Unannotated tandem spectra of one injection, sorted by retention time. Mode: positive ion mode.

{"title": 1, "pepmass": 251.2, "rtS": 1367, "m_z": [80.9,95.0,108.9,113.0,117.0,123.1,131.0,133.1,135.1,137.2,145.2,149.1,151.2,155.1,159.1,173.3,177.1,181.2,185.2,191.1,195.2,205.2,215.2,222.9,233.1,236.2,242.1,251.2], "RelativeIntensity": [0.08,0.08,0.22,0.07,0.15,0.19,0.07,0.09,0.15,0.08,0.19,0.09,0.08,0.09,0.09,0.09,0.07,0.08,0.06,0.11,0.45,0.36,0.72,0.07,1.00,0.06,0.06,0.51]}

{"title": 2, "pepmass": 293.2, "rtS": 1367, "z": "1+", "m_z": [133.0,145.0,149.3,159.2,161.1,163.2,177.2,187.1,201.1,219.2,220.1,226.1,236.8,239.2,243.3,250.9,252.0,257.1,261.1,275.1,275.9,293.2], "RelativeIntensity": [0.04,0.04,0.04,0.05,0.03,0.06,0.07,0.04,0.09,0.38,0.14,0.04,0.06,0.04,0.06,0.07,0.06,0.05,0.10,1.00,0.04,0.16]}

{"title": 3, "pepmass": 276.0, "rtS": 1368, "m_z": [86.1,160.2,170.0,173.1,177.0,188.3,191.2,191.9,199.2,200.2,203.1,204.0,215.2,216.4,229.4,230.1,230.9,232.1,234.2,234.9,239.0,247.2,248.1,251.4,257.1,258.2,260.3,276.2], "RelativeIntensity": [0.08,0.11,0.51,0.08,0.12,0.08,0.09,0.09,0.13,0.09,0.08,0.10,0.08,0.08,0.09,0.07,0.07,0.14,0.36,0.58,0.22,0.29,0.07,0.08,0.31,1.00,0.13,0.58]}

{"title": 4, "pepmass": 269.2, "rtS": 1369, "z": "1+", "m_z": [155.0,156.1,225.9,252.0], "RelativeIntensity": [0.24,0.31,0.03,1.00]}

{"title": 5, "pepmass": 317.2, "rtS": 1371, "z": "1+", "m_z": [121.1,148.3,149.7,154.1,161.2,162.1,172.1,176.1,210.3,212.1,213.0,224.3,226.4,230.1,233.0,238.2,244.2,245.2,249.3,254.3,264.2,272.2,274.1,275.0,282.1,286.0,300.1,301.2], "RelativeIntensity": [0.04,0.04,0.07,0.04,0.05,0.07,0.09,0.04,0.15,0.04,0.04,0.04,0.05,0.05,0.12,0.04,0.07,0.05,0.06,0.05,0.15,0.06,0.05,0.07,0.41,0.12,1.00,0.12]}

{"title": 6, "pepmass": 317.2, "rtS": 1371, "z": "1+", "m_z": [135.3,143.0,151.0,178.1,203.3,210.1,223.3,241.1,248.5,261.2,263.1,273.1,278.1,281.8,283.3,286.9,291.0,301.1,304.3], "RelativeIntensity": [0.04,0.05,0.07,0.04,0.03,0.05,0.04,0.04,0.07,0.07,0.11,0.56,0.10,0.04,0.07,0.11,0.04,1.00,0.05]}

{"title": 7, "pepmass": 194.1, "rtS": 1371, "m_z": [58.0,117.0,134.3,135.0,137.9,148.9,149.7,152.0,152.8,166.1,170.9,173.2,176.0,176.8,179.1,180.0,182.1,183.0,194.0], "RelativeIntensity": [0.26,0.04,0.04,0.66,0.05,0.05,0.04,0.14,1.00,0.51,0.14,0.04,0.18,0.05,0.09,0.04,0.03,0.04,0.39]}

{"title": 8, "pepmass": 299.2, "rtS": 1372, "m_z": [129.1,143.1,157.1,165.1,173.2,197.2,199.2,209.2,211.0,215.2,216.9,221.1,225.3,227.1,229.1,235.1,239.1,241.1,242.7,243.2,253.1,258.0,260.9,263.2,267.9,271.1,281.1,299.1], "RelativeIntensity": [0.04,0.04,0.04,0.04,0.03,0.12,0.08,0.04,0.06,0.04,0.03,0.05,0.06,0.12,0.05,0.04,0.13,0.04,0.03,0.08,0.19,0.05,0.04,0.36,0.04,0.10,1.00,0.06]}

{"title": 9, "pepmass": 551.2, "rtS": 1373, "m_z": [198.5,233.0,261.0,325.1,343.7,360.7,362.2,371.3,373.2,391.5,406.3,414.8,441.2,447.4,449.1,468.5,469.4,486.9,491.2,492.0,503.2,504.9,515.1,533.2,533.7,541.8,542.4,551.5], "RelativeIntensity": [0.06,0.08,0.05,0.48,0.15,0.08,0.07,0.18,0.09,0.16,0.05,0.07,0.34,0.07,0.07,0.05,0.28,0.22,0.13,0.14,0.14,0.26,0.06,1.00,0.06,0.37,0.18,0.10]}

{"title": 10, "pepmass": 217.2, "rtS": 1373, "m_z": [72.0,73.0,80.6,97.1,123.0,127.0,135.0,137.8,142.0,155.2,156.8,160.1,161.1,164.0,170.9,171.5,173.1,174.9,175.7,185.1,189.0,194.1,196.0,196.6,199.1,204.7,207.9,217.1], "RelativeIntensity": [0.12,0.29,0.18,0.07,0.12,0.09,0.15,0.06,0.07,0.28,0.37,0.09,0.19,0.05,0.13,0.07,0.23,0.51,1.00,0.38,0.14,0.05,0.30,0.21,0.68,0.26,0.09,0.81]}

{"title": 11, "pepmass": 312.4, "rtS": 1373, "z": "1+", "m_z": [123.1,135.2,137.1,149.2,156.3,157.0,181.2,183.3,185.1,195.1,197.3,201.2,211.2,215.2,220.8,225.2,235.0,243.2,253.1,257.0,263.3,267.9,271.0,271.8,277.1,280.6,281.2,295.2], "RelativeIntensity": [0.06,0.04,0.07,0.11,0.05,0.07,0.06,0.12,0.17,0.12,0.08,0.07,0.05,0.05,0.07,0.16,0.07,0.13,0.14,0.05,0.15,0.05,0.13,0.12,0.28,0.07,0.28,1.00]}

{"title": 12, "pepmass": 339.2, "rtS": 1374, "m_z": [101.1,135.0,158.1,175.2,211.1,212.8,256.3,257.3,259.5,277.1,279.2,280.2,282.3,283.1,289.0,293.1,296.2,297.1,300.9,303.2,308.2,310.3,320.0,321.3,322.3,324.2,330.3,339.3], "RelativeIntensity": [0.25,0.10,0.19,0.15,0.11,0.14,0.81,0.59,0.27,0.22,0.11,0.17,0.17,0.24,0.27,0.17,0.13,0.37,0.10,0.32,0.23,0.11,0.19,1.00,0.18,0.15,0.40,0.97]}

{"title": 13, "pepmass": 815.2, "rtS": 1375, "m_z": [353.0,574.7,647.7,755.1,757.4,768.5,785.2,814.8,815.4], "RelativeIntensity": [0.09,0.33,0.20,0.10,0.05,0.11,0.07,0.22,1.00]}

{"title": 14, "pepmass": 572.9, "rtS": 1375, "m_z": [295.4,316.8,318.1,318.9,336.7,347.2,363.3,391.2,415.3,427.9,449.5,457.2,468.5,481.0,499.1,505.1,526.2,554.2,555.0,555.9,556.4,563.8], "RelativeIntensity": [0.03,0.13,0.08,0.80,0.04,0.08,0.04,0.04,0.03,0.03,0.05,0.03,0.03,0.04,0.03,0.06,0.04,0.04,1.00,0.10,0.05,0.17]}

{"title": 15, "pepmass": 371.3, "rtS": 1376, "m_z": [110.8,128.9,146.9,220.2,233.4,240.8,243.0,249.0,259.1,265.1,268.2,285.0,290.3,291.5,311.3,313.3,315.0,325.3,327.0,329.2,335.1,339.1,340.2,341.1,344.0,353.1,358.3,371.1], "RelativeIntensity": [0.26,0.51,0.45,0.15,0.06,0.50,0.23,0.05,1.00,0.06,0.23,0.07,0.09,0.05,0.21,0.08,0.09,0.20,0.20,0.30,0.26,0.12,0.07,0.09,0.10,0.40,0.10,0.64]}

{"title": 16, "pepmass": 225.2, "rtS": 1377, "m_z": [80.9,100.0,106.9,109.2,122.9,133.1,141.1,143.2,150.9,164.9,165.7,170.0,175.1,179.2,181.0,183.0,183.9,189.1,197.1,204.2,207.0,210.1,213.0,225.2], "RelativeIntensity": [0.07,1.00,0.04,0.06,0.03,0.04,0.04,0.09,0.07,0.07,0.06,0.13,0.06,0.11,0.04,0.19,0.43,0.11,0.15,0.15,0.40,0.08,0.15,0.30]}

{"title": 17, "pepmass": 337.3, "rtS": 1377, "m_z": [168.0,191.1,194.9,198.3,207.1,210.3,217.0,221.1,223.4,224.8,227.0,245.3,256.2,259.4,266.3,276.4,277.1,281.0,285.3,292.0,301.2,303.9,314.8,317.4,319.2,323.3,329.2,337.4], "RelativeIntensity": [0.08,0.21,0.21,0.11,0.37,0.34,0.07,0.09,0.12,0.11,0.18,0.32,0.10,0.19,0.10,0.11,0.22,0.07,0.18,0.22,0.33,0.07,0.18,0.16,1.00,0.13,0.10,0.59]}

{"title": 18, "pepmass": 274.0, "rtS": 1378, "m_z": [167.9,245.9,259.0,274.0], "RelativeIntensity": [0.31,1.00,0.11,0.07]}

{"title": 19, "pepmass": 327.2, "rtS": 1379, "m_z": [111.0,123.1,146.2,149.1,155.1,170.9,176.7,199.2,201.1,202.9,213.1,221.1,223.1,227.1,229.0,233.1,249.2,265.1,267.2,281.1,285.9,291.2,295.0,296.3,299.1,300.1,309.2,327.2], "RelativeIntensity": [0.06,0.04,0.04,0.06,0.13,0.06,0.05,0.03,0.05,0.07,0.06,0.07,0.06,0.04,0.08,0.14,0.03,0.10,0.10,0.07,0.09,0.17,0.50,0.03,0.07,0.04,0.82,1.00]}

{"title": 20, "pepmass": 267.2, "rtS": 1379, "m_z": [95.1,98.9,100.0,133.3,136.1,139.3,147.0,149.1,154.9,157.3,177.4,181.3,185.2,189.3,195.1,207.0,211.0,221.2,225.1,225.9,231.2,239.0,241.0,249.0,249.7,267.0], "RelativeIntensity": [0.06,0.17,0.04,0.06,0.05,0.07,0.04,0.05,0.41,0.14,0.04,0.03,0.09,0.08,0.06,0.05,1.00,0.09,0.13,0.10,0.09,0.07,0.04,0.45,0.03,0.07]}

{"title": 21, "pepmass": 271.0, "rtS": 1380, "m_z": [155.2,156.0,225.8,252.1,253.1], "RelativeIntensity": [0.06,0.04,1.00,0.13,0.18]}

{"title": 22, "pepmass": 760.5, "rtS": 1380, "m_z": [281.0,298.7,425.3,429.1,434.4,451.0,466.3,476.1,493.9,512.3,588.2,644.9,653.9,742.9,743.5], "RelativeIntensity": [0.11,0.05,0.11,0.38,0.08,0.11,0.45,0.23,0.03,0.22,0.24,0.12,0.10,1.00,0.19]}

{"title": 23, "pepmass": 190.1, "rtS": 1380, "m_z": [79.1,80.9,82.0,105.0,108.0,118.9,120.0,131.1,133.1,147.2,147.7,148.3,149.1,158.0,162.2,168.6,169.7,171.1,172.3,173.3,175.0,177.9,181.3,190.0], "RelativeIntensity": [0.07,0.03,0.04,0.04,0.07,0.13,0.04,0.14,0.04,0.22,0.18,0.08,1.00,0.13,0.09,0.11,0.05,0.06,0.25,0.21,0.07,0.34,0.22,0.11]}

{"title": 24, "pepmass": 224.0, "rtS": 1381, "m_z": [81.0,82.0,93.1,121.0,122.9,125.0,141.0,142.1,164.9,167.9,176.9,178.0,179.4,181.2,182.1,182.9,194.3,195.0,202.9,203.7,205.0,206.1,208.3,209.2,212.3,215.0,215.7,224.2], "RelativeIntensity": [0.04,0.05,0.06,0.11,0.04,0.05,0.42,0.09,0.40,0.05,0.30,0.59,0.05,0.20,0.07,1.00,0.05,0.05,0.06,0.10,0.26,0.06,0.07,0.06,0.09,0.09,0.05,0.33]}

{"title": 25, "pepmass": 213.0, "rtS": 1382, "m_z": [87.9,94.9,111.0,119.0,123.9,127.3,129.0,129.9,131.0,135.1,139.0,143.0,149.2,155.0,157.1,163.3,166.8,170.1,171.0,171.9,177.4,184.3,185.1,192.2,195.1,201.0,201.6,213.1], "RelativeIntensity": [0.19,0.05,0.04,0.25,0.07,0.06,0.06,0.11,0.07,0.06,0.06,0.06,0.04,0.04,0.18,0.06,0.71,0.12,0.20,0.12,0.07,0.09,0.31,0.05,1.00,0.15,0.08,0.42]}

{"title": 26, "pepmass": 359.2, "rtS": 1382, "m_z": [190.8,213.0,229.3,239.0,249.1,250.3,251.4,267.2,272.9,277.1,278.2,283.3,287.2,288.1,291.1,299.3,301.0,303.2,312.7,316.9,317.9,323.1,327.3,341.2,342.2,350.2,359.2], "RelativeIntensity": [0.01,0.01,0.02,0.01,0.02,0.02,0.02,0.03,0.02,0.04,0.04,0.01,0.05,0.01,0.02,0.06,0.02,0.02,0.03,0.03,0.13,0.06,0.03,0.33,0.06,0.03,1.00]}

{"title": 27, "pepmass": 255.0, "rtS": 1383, "m_z": [87.8,109.1,130.2,173.2,195.1,197.2,198.9,205.0,208.9,212.1,219.1,225.3,236.2,237.1,240.4,246.2,255.1], "RelativeIntensity": [1.00,0.06,0.04,0.06,0.04,0.05,0.04,0.04,0.07,0.07,0.07,0.05,0.06,0.48,0.03,0.03,0.15]}

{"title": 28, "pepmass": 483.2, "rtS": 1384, "m_z": [167.3,247.3,249.1,269.3,274.5,281.9,287.1,298.6,302.0,304.2,315.4,318.9,359.2,367.2,375.6,385.3,400.8,407.2,413.4,424.5,434.3,437.8,442.2,447.4,461.8,464.2,465.0,465.8], "RelativeIntensity": [0.18,0.17,0.21,0.18,0.28,0.25,0.28,0.58,0.36,0.32,0.16,0.17,0.22,0.71,0.30,0.63,0.15,0.21,0.17,0.31,0.22,0.28,0.61,0.21,0.20,0.75,1.00,0.20]}

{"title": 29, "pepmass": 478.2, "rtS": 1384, "m_z": [165.1,203.1,232.0,248.0,250.9,255.1,289.3,293.1,301.3,335.4,356.2,379.3,386.2,393.2,396.5,397.4,408.2,411.1,417.5,419.2,421.3,424.6,442.6,443.3,459.2,468.7,469.3,478.5], "RelativeIntensity": [0.21,0.34,0.50,0.23,0.28,0.21,0.17,0.19,0.21,0.25,0.15,0.30,0.13,0.16,0.22,0.53,0.24,0.53,0.11,0.28,0.17,0.15,0.14,0.24,1.00,0.11,0.41,0.25]}

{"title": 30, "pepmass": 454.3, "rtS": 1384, "m_z": [223.1,313.3,342.3,355.1,372.1,387.1,390.9,408.8,409.3,411.0,411.5,412.2,415.9,419.1,435.2,436.1,436.7,437.4,445.7,454.3], "RelativeIntensity": [0.04,1.00,0.05,0.03,0.04,0.06,0.05,0.05,0.06,0.08,0.03,0.08,0.04,0.07,0.04,0.31,0.12,0.06,0.04,0.08]}

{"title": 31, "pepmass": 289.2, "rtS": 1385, "m_z": [109.0,117.0,133.0,145.0,147.1,156.0,159.2,160.9,166.3,167.2,176.8,200.9,203.1,205.3,211.9,213.1,215.4,220.8,229.1,233.1,246.4,247.0,248.1,253.3,261.1,271.1,272.0,289.2], "RelativeIntensity": [0.18,0.07,0.15,0.46,0.23,0.15,0.07,0.08,0.12,0.13,0.14,0.11,0.32,0.15,0.07,0.20,0.13,1.00,0.13,0.16,0.08,0.26,0.39,0.29,0.12,0.99,0.42,0.21]}

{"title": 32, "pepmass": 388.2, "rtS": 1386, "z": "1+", "m_z": [288.8,299.2,346.8,370.0,370.9,374.1,388.4], "RelativeIntensity": [0.05,0.09,0.04,0.12,1.00,0.04,0.10]}

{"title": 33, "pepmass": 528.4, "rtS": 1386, "m_z": [189.1,204.1,221.2,263.5,288.4,371.1,391.7,392.8,437.3,439.0,483.2,497.3,504.7,510.4,511.3,519.5], "RelativeIntensity": [0.05,0.11,0.04,0.06,0.06,0.04,0.07,0.04,0.05,0.06,0.05,0.08,0.04,0.12,1.00,0.25]}

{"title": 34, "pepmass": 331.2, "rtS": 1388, "m_z": [119.2,139.1,156.9,158.9,183.1,187.0,197.2,217.0,219.1,237.1,238.0,242.4,259.5,262.2,270.8,274.3,274.9,281.3,289.9,295.1,299.2,301.4,312.6,313.1,313.7,315.2,318.7,331.3], "RelativeIntensity": [0.04,0.07,0.13,0.03,0.09,0.05,0.05,0.04,0.22,0.21,0.05,0.04,0.05,0.05,0.04,0.04,0.06,0.16,0.06,0.50,0.43,0.04,0.04,1.00,0.06,0.09,0.04,0.35]}

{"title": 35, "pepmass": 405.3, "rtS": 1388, "m_z": [148.9,189.1,243.3,259.8,265.3,272.1,277.3,289.0,311.3,313.1,319.0,323.4,337.2,344.4,349.1,359.2,360.3,362.4,363.7,364.8,366.8,369.2,377.3,379.0,386.8,387.5,388.2,405.2], "RelativeIntensity": [0.19,0.05,0.05,0.08,0.16,0.10,0.12,0.14,0.10,0.08,0.06,0.12,0.08,0.14,0.05,0.53,0.18,0.13,0.22,0.10,0.28,0.41,0.06,0.11,0.23,0.24,0.10,1.00]}

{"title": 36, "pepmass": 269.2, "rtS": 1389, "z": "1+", "m_z": [107.0,155.0,156.1,225.9,252.0], "RelativeIntensity": [0.03,0.21,0.27,0.15,1.00]}

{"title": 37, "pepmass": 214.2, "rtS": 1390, "m_z": [130.1,158.1,172.9,196.0,214.2], "RelativeIntensity": [0.85,0.24,0.21,0.03,1.00]}

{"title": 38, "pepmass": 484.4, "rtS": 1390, "m_z": [184.6,310.6,324.9,327.1,346.1,366.9,368.7,416.4,427.2,429.9,438.1,439.2,441.1,445.6,449.2,465.9,467.2,475.5,484.3], "RelativeIntensity": [0.04,0.06,0.03,0.06,0.06,0.07,0.03,0.12,0.11,0.07,0.06,0.12,0.04,0.09,0.06,0.04,1.00,0.14,0.10]}

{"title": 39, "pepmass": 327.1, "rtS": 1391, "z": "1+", "m_z": [152.1,153.0,154.1,155.2,169.0,171.9,201.0,214.8,216.1,216.9,225.2,229.1,230.2,232.9,234.1,251.1,251.9,270.9,277.1,281.4,282.2,285.2,292.1,297.2,309.2,310.0,311.1,327.2], "RelativeIntensity": [0.18,0.37,0.20,0.06,0.09,0.09,0.06,0.64,1.00,0.11,0.17,0.51,0.68,0.41,0.77,0.22,0.13,0.09,0.06,0.06,0.08,0.06,0.19,0.07,0.31,0.72,0.10,0.72]}

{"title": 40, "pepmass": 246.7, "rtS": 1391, "m_z": [91.3,117.8,121.0,124.1,147.0,149.4,161.0,164.0,172.2,172.7,175.1,177.1,183.1,186.3,186.9,190.9,201.2,203.0,204.0,205.1,206.4,209.8,210.4,214.1,225.9,228.1,229.1,231.1], "RelativeIntensity": [0.07,0.04,0.18,0.21,0.09,0.06,0.08,0.30,0.04,0.05,0.06,0.11,0.06,0.04,0.06,0.10,0.09,0.05,0.26,0.22,0.05,0.06,0.08,0.06,0.10,0.61,1.00,0.19]}

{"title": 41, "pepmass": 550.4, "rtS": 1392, "m_z": [235.1,289.2,292.2,307.2,317.0,366.9,375.3,389.2,395.0,405.1,415.0,423.1,441.1,456.3,480.4,494.6,503.6,505.4,508.2,508.9,514.2,522.5,526.7,532.2,533.1,533.8,541.7,550.3], "RelativeIntensity": [0.12,0.10,0.11,0.07,0.17,0.09,0.09,0.23,0.16,0.08,0.14,0.16,0.12,0.16,0.10,0.17,0.27,0.07,0.14,0.07,0.18,0.12,0.08,0.20,1.00,0.08,0.18,0.17]}

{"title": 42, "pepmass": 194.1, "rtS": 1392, "m_z": [58.0,98.0,135.0,138.5,149.2,152.0,152.9,166.0,173.1,176.1,177.1,179.1,194.3], "RelativeIntensity": [0.27,0.04,0.90,0.04,0.06,0.10,1.00,0.44,0.07,0.19,0.19,0.09,0.38]}

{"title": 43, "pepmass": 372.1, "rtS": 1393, "m_z": [110.9,129.1,146.9,179.3,195.2,231.0,240.8,241.3,247.0,256.1,259.0,260.1,285.1,299.2,313.2,315.2,321.6,327.2,331.2,334.1,343.2,353.1,353.9,354.4,359.9,363.0,372.2], "RelativeIntensity": [0.03,0.22,0.21,0.05,0.04,0.03,0.05,0.04,0.08,0.05,0.35,0.08,0.04,0.06,0.04,0.03,0.04,1.00,0.03,0.05,0.04,0.12,0.07,0.21,0.04,0.04,0.56]}

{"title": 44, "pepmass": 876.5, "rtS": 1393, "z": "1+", "m_z": [325.0,328.9,419.2,428.8,457.1,490.9,508.3,517.5,536.7,545.3,559.4,593.5,599.4,641.5,685.0,707.6,743.1,748.2,787.4,805.3,823.4,832.1,841.4,876.3], "RelativeIntensity": [0.03,0.03,0.02,0.03,0.04,0.03,0.02,0.03,0.02,0.02,0.02,0.03,0.03,0.02,0.03,0.06,0.03,0.04,0.09,0.36,0.44,0.05,0.48,1.00]}

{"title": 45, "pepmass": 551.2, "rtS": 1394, "m_z": [215.2,225.3,233.1,257.2,263.5,276.0,279.3,323.2,325.2,349.3,352.3,379.4,391.4,393.3,415.2,417.0,435.4,470.9,484.4,515.2,515.8,533.2,542.3], "RelativeIntensity": [0.24,0.14,0.45,0.04,0.12,0.06,0.05,0.07,0.21,0.05,0.05,0.08,0.05,0.07,0.15,0.09,0.06,0.04,0.06,0.17,0.08,1.00,0.25]}

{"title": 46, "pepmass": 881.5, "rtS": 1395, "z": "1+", "m_z": [407.5,411.4,425.3,433.4,455.2,496.2,521.5,539.3,719.6,778.9,783.3,795.4,807.5,819.4,825.8,837.4,845.0,863.6,881.5], "RelativeIntensity": [0.01,0.01,0.01,0.01,0.01,0.01,0.01,0.12,0.01,0.02,0.03,0.02,0.02,0.06,0.01,0.30,0.02,0.03,1.00]}

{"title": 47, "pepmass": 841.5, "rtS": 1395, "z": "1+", "m_z": [245.2,391.5,415.6,433.3,447.6,532.1,538.7,551.1,701.5,707.4,721.2,731.2,741.5,748.1,769.7,773.5,779.3,780.9,783.5,787.4,795.4,805.3,823.2,841.5], "RelativeIntensity": [0.03,0.04,0.07,0.04,0.10,0.04,0.03,0.14,0.05,0.04,0.04,0.06,0.04,0.13,0.03,0.10,0.04,0.17,0.06,0.12,0.06,0.59,1.00,0.04]}

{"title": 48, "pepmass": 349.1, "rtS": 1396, "m_z": [133.3,147.1,182.8,199.1,209.1,212.2,216.2,233.1,243.1,265.1,266.1,281.2,285.2,289.2,295.1,299.3,303.0,304.2,305.4,306.8,313.4,316.4,321.2,330.2,331.1,332.2,334.9,349.1], "RelativeIntensity": [0.08,0.07,0.06,0.10,0.13,0.08,0.05,0.19,0.09,0.05,0.17,0.07,0.06,0.22,0.07,0.16,0.43,0.06,0.26,0.16,0.31,0.11,0.21,0.09,1.00,0.22,0.08,0.21]}

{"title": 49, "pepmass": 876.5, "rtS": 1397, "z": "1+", "m_z": [315.2,336.4,343.3,440.2,456.4,458.4,540.2,551.2,555.6,608.8,631.8,659.0,668.5,693.2,722.3,734.0,744.8,762.5,780.5,788.4,797.0,806.4,823.6,824.4,840.9,841.6,842.3,859.1], "RelativeIntensity": [0.05,0.06,0.03,0.07,0.05,0.15,0.10,0.05,0.04,0.05,0.05,0.13,0.06,0.05,0.11,0.09,0.04,0.05,0.10,0.31,0.06,0.72,0.05,1.00,0.15,0.05,0.79,0.04]}

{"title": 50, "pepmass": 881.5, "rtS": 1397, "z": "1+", "m_z": [503.3,511.5,512.3,521.4,539.3,540.4,570.4,614.1,668.5,723.4,782.6,808.6,819.3,820.3,822.7,836.7,837.5,838.4,839.3,840.6,854.3,863.4,864.5], "RelativeIntensity": [0.05,0.05,0.03,0.09,0.27,0.26,0.03,0.05,0.08,0.04,0.04,0.08,0.06,0.22,0.05,0.04,0.45,1.00,0.14,0.05,0.06,0.15,0.13]}

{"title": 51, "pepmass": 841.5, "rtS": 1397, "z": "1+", "m_z": [351.2,457.4,581.3,606.1,613.6,623.7,666.0,722.5,770.2,774.7,787.9,788.4,795.8,806.6,824.4], "RelativeIntensity": [0.04,0.04,0.06,0.10,0.04,0.09,0.09,0.14,0.09,0.04,0.05,0.19,0.10,0.35,1.00]}

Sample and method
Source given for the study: sea water
Instrument: TSQ Vantage (Thermo Scientific)
Sample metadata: method: reverse phase LC, TSQ Vantage SRM, ESI; setting: coastal bay, surface water; material: surface seawater
Title: MetaboLights MTBLS293 - GNPS Metabolites from surface seawater collected in Narragansett Bay
Accession: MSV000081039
